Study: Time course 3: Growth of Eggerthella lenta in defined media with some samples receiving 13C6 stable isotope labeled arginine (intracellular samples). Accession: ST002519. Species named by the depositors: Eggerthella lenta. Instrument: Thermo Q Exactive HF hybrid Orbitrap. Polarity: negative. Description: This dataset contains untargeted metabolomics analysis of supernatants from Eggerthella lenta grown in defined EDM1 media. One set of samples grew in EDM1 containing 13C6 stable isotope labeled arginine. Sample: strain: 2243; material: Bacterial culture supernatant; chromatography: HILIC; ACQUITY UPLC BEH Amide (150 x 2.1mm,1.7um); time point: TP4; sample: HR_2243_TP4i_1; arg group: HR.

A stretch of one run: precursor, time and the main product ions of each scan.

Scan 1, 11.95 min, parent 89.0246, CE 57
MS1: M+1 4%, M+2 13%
78.545 69
89.025 999

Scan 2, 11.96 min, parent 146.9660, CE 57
61.988 999
102.949 40
123.946 44

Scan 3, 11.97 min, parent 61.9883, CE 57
61.988 999

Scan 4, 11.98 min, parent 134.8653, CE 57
55.990 14
78.891 13
128.139 13
134.865 999

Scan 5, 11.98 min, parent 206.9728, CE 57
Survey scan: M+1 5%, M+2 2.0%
61.988 116
74.966 37
75.003 352
103.920 62
118.993 856
162.983 999
206.973 495

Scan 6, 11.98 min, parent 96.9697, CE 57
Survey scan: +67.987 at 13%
78.959 999
96.970 116

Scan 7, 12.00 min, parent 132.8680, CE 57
71.035 14
132.868 999

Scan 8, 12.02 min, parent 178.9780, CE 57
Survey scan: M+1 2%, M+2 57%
78.959 117
84.065 38
90.998 599
94.993 122
134.988 999
178.978 320

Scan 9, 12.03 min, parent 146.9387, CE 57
61.988 999
87.925 23
102.949 48
123.946 45
